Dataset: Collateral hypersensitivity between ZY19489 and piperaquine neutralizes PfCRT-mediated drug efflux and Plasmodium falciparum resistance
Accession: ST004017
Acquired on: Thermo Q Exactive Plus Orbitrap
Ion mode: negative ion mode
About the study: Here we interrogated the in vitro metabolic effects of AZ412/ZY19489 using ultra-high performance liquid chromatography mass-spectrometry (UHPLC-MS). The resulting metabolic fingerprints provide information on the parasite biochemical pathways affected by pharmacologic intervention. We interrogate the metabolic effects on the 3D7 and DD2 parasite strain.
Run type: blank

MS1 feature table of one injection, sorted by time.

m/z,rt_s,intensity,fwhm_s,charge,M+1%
468.333,1306,6.6e4,6,-,-
401.303,1307,4.1e5,8,1,21
418.293,1307,1.9e5,5,-,-
416.313,1307,1.1e5,6,-,-
344.281,1307,9.3e4,6,-,-
466.391,1307,9.0e4,7,-,-
414.315,1307,4.0e5,6,-,-
326.271,1307,1.9e5,8,1,23
337.287,1307,1.4e5,13,-,-
409.272,1307,9.9e4,7,-,-
313.239,1307,7.8e4,19,-,-
349.250,1308,1.3e5,6,-,-
640.528,1308,6.1e4,4,-,-
417.334,1308,1.6e5,9,1,27
537.426,1308,1.5e5,10,-,-
663.569,1308,1.4e5,3,1,39
489.278,1308,1.0e5,6,-,-
381.349,1308,7.2e4,19,-,-
425.376,1308,6.2e4,19,-,-
290.213,1308,5.6e4,5,-,-
346.240,1309,4.3e5,9,1,17
271.228,1309,3.6e5,5,1,20
390.249,1309,2.3e5,5,1,19
364.286,1309,1.7e5,9,1,25
516.443,1309,1.4e5,9,-,-
366.227,1309,1.3e5,5,-,-
334.239,1309,1.2e5,9,-,-
554.454,1309,1.2e5,8,1,36
389.252,1309,1.2e5,5,-,-
540.438,1309,1.1e5,15,1,29
345.244,1309,7.8e4,5,-,-
345.276,1309,6.0e4,22,-,-
560.451,1309,5.6e4,6,-,-
470.397,1310,4.6e5,7,1,23
403.319,1310,1.5e5,21,-,-
481.365,1310,1.4e5,37,1,27
561.447,1310,1.1e5,9,-,-
459.323,1310,1.0e5,8,-,-
487.262,1310,8.8e4,5,-,-
449.352,1310,7.8e4,9,-,-
551.409,1310,5.6e4,10,-,-
357.313,1310,2.5e5,10,1,23
420.277,1310,2.1e5,8,1,25
473.396,1310,1.2e5,16,-,-
783.696,1310,5.6e4,5,-,-
806.737,1311,1.1e5,6,1,64
510.417,1311,5.8e4,9,-,-
400.271,1311,5.3e4,13,-,-
883.821,1311,6.7e4,4,-,-
459.336,1312,1.4e5,6,1,31
392.264,1312,5.6e4,5,-,-
286.239,1312,3.6e5,7,1,20
757.669,1312,2.0e5,6,1,46
560.411,1312,9.1e4,6,-,-
851.758,1312,6.1e4,3,-,-
531.423,1312,5.6e4,5,-,-
463.368,1312,5.5e4,5,-,-
532.419,1313,4.7e5,6,-,-
855.790,1313,4.2e5,5,1,53
523.379,1313,3.3e5,7,1,29
759.666,1313,2.4e5,7,1,53
877.771,1313,1.8e5,6,1,56
493.400,1313,1.7e5,8,1,24
561.407,1313,1.0e5,6,-,-
485.350,1313,9.7e4,7,1,39
503.424,1313,9.3e4,6,-,-
625.337,1313,8.8e4,6,-,-
743.488,1313,8.4e4,28,1,38
605.414,1313,8.1e4,6,-,-
604.418,1313,8.0e4,6,-,-
547.431,1313,7.0e4,5,-,-
365.246,1313,6.4e4,11,-,-
586.517,1313,5.3e4,8,-,-
449.339,1314,1.7e5,6,1,31
416.284,1314,1.1e5,9,-,-
540.402,1314,9.3e4,13,-,-
468.381,1314,6.4e4,8,-,-
460.308,1314,5.5e4,4,-,-
425.340,1314,4.5e5,11,1,25
441.406,1314,1.3e5,6,-,-
460.290,1314,9.1e4,8,-,-
510.428,1314,8.3e4,6,-,-
487.356,1315,9.8e4,10,-,-
485.433,1315,1.7e5,25,1,31
452.339,1315,9.0e4,19,-,-
380.281,1315,7.4e4,7,-,-
578.491,1315,7.2e4,20,-,-
478.391,1315,5.6e4,18,-,-
381.232,1316,2.4e5,5,1,16
442.366,1316,1.7e5,6,1,29
373.271,1316,1.1e5,8,-,-
453.407,1316,9.0e4,8,-,-
408.276,1316,8.2e4,7,-,-
501.335,1316,5.8e4,17,-,-
338.271,1316,2.8e5,6,1,25
266.213,1316,2.1e5,7,1,18
297.244,1316,1.9e5,6,1,21
469.438,1316,1.2e5,11,-,-
423.386,1316,7.1e4,10,-,-
398.292,1317,1.4e5,10,1,23
